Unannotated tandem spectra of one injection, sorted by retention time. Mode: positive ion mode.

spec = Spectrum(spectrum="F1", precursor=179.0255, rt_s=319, ms2=[(72.105,236),(132.969,308),(133.065,418),(150.980,317),(161.060,434),(179.026,999)])

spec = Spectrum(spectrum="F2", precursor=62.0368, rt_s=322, ms2=[(56.582,35),(59.521,47),(62.037,999)])

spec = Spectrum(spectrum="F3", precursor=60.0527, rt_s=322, ms2=[(60.045,529),(60.053,999),(60.081,536)])

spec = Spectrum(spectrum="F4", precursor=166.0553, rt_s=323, ms2=[(106.023,999),(120.081,38),(148.045,183),(166.055,181)])

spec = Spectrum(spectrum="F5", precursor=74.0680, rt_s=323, ms2=[(54.042,25),(55.935,31),(56.058,999),(56.079,13),(56.935,14),(57.034,70),(57.045,18),(57.070,15),(57.587,14),(71.415,13),(74.068,281)])

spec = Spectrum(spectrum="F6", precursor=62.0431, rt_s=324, ms2=[(56.784,21),(59.676,25),(62.043,999)])

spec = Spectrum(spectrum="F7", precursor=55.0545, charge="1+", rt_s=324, ms2=[(51.023,9),(53.003,180),(53.039,367),(55.054,999)])

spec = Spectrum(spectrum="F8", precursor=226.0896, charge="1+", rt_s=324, ms2=[(67.093,37),(89.881,37),(98.014,40),(100.951,49),(116.966,78),(118.962,82),(141.978,999),(158.994,58),(184.025,82),(201.040,97),(226.089,590)])

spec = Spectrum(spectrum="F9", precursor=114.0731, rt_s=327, ms2=[(55.934,12),(68.049,19),(72.081,41),(72.937,999),(73.047,47),(86.060,11),(86.071,43),(90.948,655),(91.057,175),(104.082,12),(108.958,180)])

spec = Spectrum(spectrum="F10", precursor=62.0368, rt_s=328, ms2=[(59.521,51),(62.037,999)])

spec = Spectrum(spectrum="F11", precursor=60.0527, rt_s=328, ms2=[(60.045,502),(60.053,999),(60.081,526)])

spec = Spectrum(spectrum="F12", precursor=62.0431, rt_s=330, ms2=[(52.178,25),(62.043,999)])

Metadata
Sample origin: Homo sapiens
Method: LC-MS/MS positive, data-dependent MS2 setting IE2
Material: serum (reference material SRM 909c)
Study: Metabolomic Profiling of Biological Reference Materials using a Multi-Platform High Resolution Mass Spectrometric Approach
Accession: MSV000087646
